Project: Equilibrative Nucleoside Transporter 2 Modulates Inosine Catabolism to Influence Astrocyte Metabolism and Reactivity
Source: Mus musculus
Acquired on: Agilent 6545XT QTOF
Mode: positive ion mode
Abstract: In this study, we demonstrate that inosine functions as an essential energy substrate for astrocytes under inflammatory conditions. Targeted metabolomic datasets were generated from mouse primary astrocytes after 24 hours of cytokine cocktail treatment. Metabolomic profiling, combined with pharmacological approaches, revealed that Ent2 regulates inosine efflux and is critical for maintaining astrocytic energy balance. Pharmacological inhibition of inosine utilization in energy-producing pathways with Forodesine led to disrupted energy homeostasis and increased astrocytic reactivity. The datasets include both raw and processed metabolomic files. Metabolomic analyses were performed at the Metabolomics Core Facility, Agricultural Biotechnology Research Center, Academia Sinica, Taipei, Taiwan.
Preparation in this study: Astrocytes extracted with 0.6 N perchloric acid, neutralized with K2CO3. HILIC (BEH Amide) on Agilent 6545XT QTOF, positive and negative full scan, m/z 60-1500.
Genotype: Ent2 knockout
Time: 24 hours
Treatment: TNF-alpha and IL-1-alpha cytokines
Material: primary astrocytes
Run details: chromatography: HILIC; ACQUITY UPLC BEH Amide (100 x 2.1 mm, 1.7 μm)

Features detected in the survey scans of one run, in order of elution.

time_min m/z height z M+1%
0.85 487.961 1.4e3 - -
0.85 485.963 1.3e3 - -
0.85 251.999 1.0e3 - -
0.85 719.928 9.8e2 - -
0.85 604.943 8.5e2 - -
0.85 957.887 7.8e2 - -
0.85 840.905 7.0e2 - -
0.85 489.958 6.9e2 - -
0.85 955.889 6.2e2 - -
0.85 1072.872 5.3e2 - -
0.85 557.413 4.8e2 - -
0.85 1191.850 3.4e2 - -
0.85 579.424 3.2e2 - -
0.85 1193.849 2.9e2 - -
0.86 387.192 1.0e3 - -
0.86 959.884 4.8e2 - -
0.88 838.907 6.8e2 - -
0.88 228.194 4.3e2 - -
0.88 836.910 2.9e2 - -
0.89 842.902 4.3e2 - -
0.90 219.186 4.0e2 - -
0.91 1074.869 7.8e2 - -
0.92 372.976 7.3e2 - -
0.93 520.331 1.4e3 - -
0.93 273.167 1.4e3 - -
0.93 59.049 1.3e3 - -
0.93 564.356 1.2e3 - -
0.93 245.136 7.4e2 - -
0.93 393.208 7.0e2 - -
0.93 437.233 5.4e2 - -
0.94 172.132 9.5e2 - -
0.94 101.008 8.1e2 - -
0.94 125.025 4.6e2 - -
0.94 371.227 4.4e2 - -
0.94 158.996 3.4e2 - -
0.95 349.182 9.9e2 - -
0.95 143.018 9.1e2 - -
0.95 327.200 1.0e3 - -
0.96 305.156 1.4e3 - -
0.96 105.954 3.5e2 - -
0.96 179.937 3.4e2 - -
0.97 141.110 7.2e2 - -
0.97 163.959 5.8e2 - -
0.97 144.015 4.1e2 - -
1.00 194.117 1.3e3 - -
1.00 139.972 4.6e2 - -
1.00 434.311 3.6e2 - -
1.00 215.223 1.5e3 - -
1.00 146.165 8.2e2 - -
1.00 203.222 6.8e2 - -
1.00 158.165 5.6e2 - -
1.01 473.263 7.7e2 - -
1.01 129.138 6.9e2 - -
1.01 95.060 4.3e2 - -
1.01 72.081 4.0e2 - -
1.01 222.112 3.9e2 - -
1.03 104.106 6.0e2 - -
1.03 159.059 3.5e2 - -
1.04 254.006 5.1e2 - -
1.04 116.070 3.2e2 - -
1.04 141.138 2.7e2 - -
1.05 346.014 3.2e2 - -
1.07 218.108 3.2e2 - -
1.07 959.884 2.9e2 - -
1.10 168.011 3.2e2 - -
1.10 163.039 2.8e2 - -
1.11 139.087 7.9e2 - -
1.11 134.118 4.9e2 - -
1.12 227.176 1.1e3 - -
1.12 300.201 7.4e2 - -
1.12 202.179 7.4e2 - -
1.12 87.044 6.0e2 - -
1.12 399.249 3.5e2 - -
1.13 108.044 1.0e3 - -
1.13 130.159 8.4e2 - -
1.13 366.000 6.6e2 - -
1.13 177.112 5.9e2 - -
1.13 286.997 5.6e2 - -
1.13 368.015 5.3e2 - -
1.13 348.031 4.1e2 - -
1.13 283.948 3.9e2 - -
1.13 314.062 3.8e2 - -
1.13 82.029 3.0e2 - -
1.14 143.082 5.1e2 - -
1.14 138.938 4.9e2 - -
1.15 227.223 1.2e3 - -
1.15 386.083 6.5e2 - -
1.15 255.181 4.8e2 - -
1.17 427.376 5.4e2 - -
1.17 105.954 5.0e2 - -
1.18 281.136 2.7e2 - -
1.19 399.346 5.1e2 - -
1.19 223.976 4.2e2 - -
1.19 391.283 3.4e2 - -
1.19 425.361 3.2e2 - -
1.20 149.023 6.9e2 - -
1.20 151.112 3.8e2 - -
1.20 166.060 3.5e2 - -
1.20 135.117 3.1e2 - -
1.21 375.934 4.2e2 - -
1.21 139.050 4.2e2 - -
1.21 228.195 3.7e2 - -
1.21 70.995 3.2e2 - -
1.22 167.107 1.0e3 - -
1.22 139.972 7.0e2 - -
1.22 728.877 4.4e2 - -
1.22 193.122 4.1e2 - -
1.22 492.915 3.5e2 - -
1.22 255.192 3.3e2 - -
1.22 485.963 3.2e2 - -
1.22 391.908 3.1e2 - -
1.23 59.049 1.3e3 - -
1.23 726.880 5.2e2 - -
1.23 111.044 4.6e2 - -
1.23 203.976 4.3e2 - -
1.23 723.923 3.2e2 - -
1.23 103.055 2.8e2 - -
1.23 144.927 2.7e2 - -
1.24 155.945 1.4e3 - -
1.24 74.096 1.3e3 - -
1.24 81.070 1.2e3 - -
1.24 95.086 1.2e3 - -
1.24 101.040 7.2e2 - -
1.24 226.157 6.7e2 - -
1.24 329.156 4.0e2 - -
1.24 277.180 3.7e2 - -
1.24 165.090 3.5e2 - -
1.24 179.106 3.1e2 - -
1.24 724.884 3.0e2 - -
1.24 86.970 2.9e2 - -
1.25 79.054 1.1e3 - -
1.25 115.076 8.7e2 - -
1.25 111.080 8.2e2 - -
1.25 176.875 8.1e2 - -
1.25 118.013 7.3e2 - -
1.25 317.173 6.2e2 - -
1.25 93.070 6.0e2 - -
1.25 248.051 5.6e2 - -
1.25 374.944 4.6e2 - -
1.25 373.936 4.4e2 - -
1.25 55.989 4.3e2 - -
1.25 90.091 3.6e2 - -
1.25 149.096 3.2e2 - -
1.25 387.100 1.4e3 - -
1.25 134.096 1.0e3 - -
1.25 102.127 1.0e3 - -
1.25 159.059 9.1e2 - -
1.25 180.101 5.0e2 - -
1.25 244.021 3.6e2 - -
1.25 85.910 3.0e2 - -
1.26 107.072 1.5e3 - -
1.26 237.195 1.2e3 - -
1.26 120.081 1.2e3 - -
1.26 461.042 1.1e3 - -
1.26 288.288 9.0e2 - -
1.26 84.003 7.7e2 - -
1.26 134.118 6.9e2 - -
1.26 161.106 5.2e2 - -
1.26 109.076 5.2e2 - -
1.26 213.146 4.9e2 - -
1.26 157.943 4.8e2 - -
1.26 270.978 4.1e2 - -
1.26 222.149 3.9e2 - -
1.26 211.133 3.9e2 - -
1.26 224.200 3.9e2 - -
1.26 205.133 3.6e2 - -
1.26 239.127 3.4e2 - -
1.26 255.159 2.4e2 - -
1.27 152.107 1.4e3 - -
1.27 106.065 1.4e3 - -
1.27 77.038 1.4e3 - -
1.27 235.018 1.2e3 - -
1.27 372.139 1.2e3 - -
1.27 178.158 1.1e3 - -
1.27 154.123 1.0e3 - -
1.27 113.060 9.6e2 - -
1.27 83.049 9.2e2 - -
1.27 139.075 8.8e2 - -
1.27 102.091 8.7e2 - -
1.27 109.101 8.2e2 - -
1.27 135.103 7.2e2 - -
1.27 178.122 6.4e2 - -
1.27 153.091 6.3e2 - -
1.27 88.112 6.2e2 - -
1.27 182.153 6.2e2 - -
1.27 181.123 6.1e2 - -
1.27 55.054 5.5e2 - -
1.27 168.137 5.3e2 - -
1.27 390.918 5.2e2 - -
1.27 164.106 4.7e2 - -
1.27 178.872 4.4e2 - -
1.27 147.091 4.2e2 - -
1.27 127.112 4.1e2 - -
1.27 209.155 4.0e2 - -
1.27 180.138 3.9e2 - -
1.27 369.988 3.4e2 - -
1.28 103.086 1.2e3 - -
1.28 198.148 1.2e3 - -
1.28 99.044 1.1e3 - -
1.28 101.060 1.1e3 - -
1.28 170.117 1.1e3 - -
1.28 128.107 1.1e3 - -
1.28 212.143 9.6e2 - -
1.28 236.165 6.6e2 - -
1.28 124.111 6.4e2 - -
1.28 140.107 6.0e2 - -
1.28 94.065 5.8e2 - -
1.28 141.091 5.7e2 - -
1.28 172.096 4.9e2 - -
1.28 208.169 4.3e2 - -
1.28 226.144 3.8e2 - -
1.28 238.179 3.6e2 - -
1.28 240.195 3.6e2 - -
1.28 172.111 3.5e2 - -
1.28 126.091 3.5e2 - -
1.28 214.144 3.5e2 - -
1.28 185.117 3.1e2 - -
1.29 169.086 8.3e2 - -
1.29 114.091 8.1e2 - -
1.29 131.082 6.8e2 - -
1.29 107.085 6.1e2 - -
1.29 96.080 6.0e2 - -
1.29 291.145 3.7e2 - -
1.30 95.060 1.5e3 - -
1.30 415.253 1.5e3 - -
1.30 740.461 1.5e3 - -
1.30 472.274 1.4e3 - -
1.30 153.138 1.4e3 - -
1.30 321.130 1.4e3 - -
1.30 281.160 1.1e3 - -
1.30 249.134 1.1e3 - -
1.30 544.338 1.1e3 - -
1.30 253.164 9.3e2 - -
1.30 528.306 9.0e2 - -
1.30 365.156 9.0e2 - -
1.30 295.155 8.7e2 - -
1.30 169.133 8.7e2 - -
1.30 96.045 8.6e2 - -
1.30 87.044 8.6e2 - -
1.30 511.326 8.5e2 - -
1.30 423.274 8.1e2 - -
1.30 401.260 7.9e2 - -
1.30 265.130 7.2e2 - -
1.30 530.322 6.6e2 - -
1.30 197.074 6.2e2 - -
1.30 171.988 6.1e2 - -
1.30 168.122 5.8e2 - -
1.30 112.076 5.7e2 - -
1.30 297.190 5.3e2 - -
1.30 183.102 5.2e2 - -
1.30 100.952 4.7e2 - -
1.30 131.070 4.3e2 - -
1.30 168.103 4.3e2 - -
1.30 251.127 3.3e2 - -
1.30 186.112 3.0e2 - -
1.30 226.928 1.4e3 - -
1.30 343.294 1.4e3 - -
1.30 100.112 1.3e3 - -
1.30 74.060 1.3e3 - -
1.30 393.208 1.3e3 - -
1.30 171.149 1.2e3 - -
1.30 526.290 1.2e3 - -
1.30 168.065 1.1e3 - -
1.30 98.060 1.1e3 - -
1.30 736.429 1.0e3 - -
1.30 524.272 1.0e3 - -
1.30 60.056 9.8e2 - -
1.30 445.286 9.5e2 - -
1.30 489.313 8.5e2 - -
1.30 208.154 7.8e2 - -
1.30 299.985 7.6e2 - -
1.30 310.221 6.9e2 - -
1.30 78.034 6.6e2 - -
1.30 172.143 6.0e2 - -
1.30 53.039 5.9e2 - -
1.30 533.338 5.4e2 - -
1.30 130.122 5.3e2 - -
1.30 158.027 5.0e2 - -
1.30 93.011 4.5e2 - -
1.31 453.343 1.3e3 - -
1.31 145.031 1.1e3 - -
1.31 206.138 9.9e2 - -
1.31 90.012 9.0e2 - -
1.31 148.132 8.6e2 - -
1.31 75.026 7.5e2 - -
1.31 444.116 6.3e2 - -
1.31 55.018 4.7e2 - -
1.32 614.383 1.3e3 2 67
1.32 592.370 1.3e3 2 67
1.32 636.397 1.2e3 2 69
1.32 570.357 1.2e3 2 61
1.32 680.423 1.2e3 2 57
1.32 259.950 1.1e3 - -
1.32 658.409 1.1e3 2 75
1.32 702.434 1.1e3 2 57
1.32 182.190 9.7e2 - -
1.32 548.344 9.0e2 2 60
1.32 109.064 7.6e2 - -
1.32 272.975 6.9e2 - -
1.32 504.318 5.9e2 - -
1.32 746.461 5.4e2 2 72
1.33 199.053 1.0e3 - -
1.33 168.011 8.8e2 - -
1.33 138.938 7.3e2 - -
1.33 724.448 6.3e2 2 78
1.33 105.953 4.3e2 - -
1.33 250.988 4.2e2 - -
1.33 184.005 3.2e2 - -
1.33 474.301 3.1e2 - -
1.34 285.097 8.6e2 - -
1.34 108.988 5.4e2 - -
1.34 286.118 5.4e2 - -
1.35 267.145 1.0e3 - -
1.35 282.190 9.7e2 - -
1.35 103.955 9.6e2 - -
1.35 316.284 5.5e2 - -
1.35 57.034 3.6e2 - -
1.35 202.106 3.4e2 - -
1.35 253.202 1.3e3 - -
1.36 201.102 1.2e3 - -
1.36 146.081 7.3e2 - -
1.36 269.158 5.0e2 - -
1.36 247.113 4.8e2 - -
1.36 88.076 4.5e2 - -
1.36 313.185 4.0e2 - -
1.37 606.367 1.4e3 2 56
1.37 650.393 1.3e3 2 60
1.37 672.406 1.0e3 2 76
1.37 540.328 9.2e2 2 51
1.37 100.039 8.7e2 - -
1.37 716.432 6.9e2 2 56
1.37 518.316 6.4e2 - -
1.37 155.070 4.2e2 - -
1.38 584.354 1.5e3 2 49
1.38 628.381 1.3e3 2 53
1.38 562.341 1.2e3 2 53
1.38 132.065 9.5e2 - -
1.38 694.420 8.8e2 2 70
1.38 223.976 4.4e2 - -
1.38 208.169 4.2e2 - -
1.38 213.104 2.8e2 - -
1.39 244.190 1.2e3 - -
1.39 206.101 1.1e3 - -
1.39 198.185 7.9e2 - -
1.39 227.164 6.7e2 - -
1.39 496.301 4.0e2 - -
1.39 738.445 4.0e2 2 85
1.39 447.343 3.3e2 - -
1.39 199.190 3.0e2 - -
1.39 85.910 2.9e2 - -
1.40 144.065 7.6e2 - -
1.40 203.139 4.4e2 - -
1.40 425.362 3.4e2 - -
1.40 97.065 1.4e3 - -
1.41 391.283 3.3e2 - -
1.41 413.264 2.5e2 - -
1.42 225.132 6.3e2 - -
1.42 276.977 3.8e2 - -
1.43 277.162 5.0e2 - -
1.43 123.116 3.7e2 - -
1.43 107.049 3.3e2 - -
1.43 209.154 3.1e2 - -
1.44 288.216 8.0e2 - -
1.44 208.155 5.4e2 - -
1.44 137.097 4.0e2 - -
1.45 86.060 1.4e3 - -
1.45 155.117 1.1e3 - -
1.45 174.044 5.1e2 - -
1.45 157.085 3.9e2 - -
1.45 269.197 3.6e2 - -
1.45 211.132 3.1e2 - -
1.45 113.115 2.9e2 - -
1.45 74.060 1.4e3 - -
1.45 191.070 6.5e2 - -
1.45 327.179 3.5e2 - -
1.46 104.071 1.0e3 - -
1.46 404.087 9.4e2 - -
1.46 212.164 6.1e2 - -
1.46 211.119 5.0e2 - -
1.46 461.132 3.7e2 - -
1.46 56.049 3.4e2 - -
1.46 141.065 3.2e2 - -
1.46 228.194 2.8e2 - -
1.47 134.081 7.7e2 - -
1.47 153.091 4.6e2 - -
1.47 222.112 4.6e2 - -
1.47 226.928 4.6e2 - -
1.47 105.070 3.7e2 - -
1.47 79.054 3.7e2 - -
1.47 112.076 3.3e2 - -
1.48 100.075 1.0e3 - -
1.48 336.974 8.1e2 - -
1.48 111.044 7.5e2 - -
1.48 399.346 5.9e2 - -
1.48 54.034 4.7e2 - -
1.48 252.157 3.3e2 - -
1.48 85.028 3.1e2 - -
1.48 308.139 3.0e2 - -
1.48 193.121 2.8e2 - -
1.49 241.030 1.1e3 - -
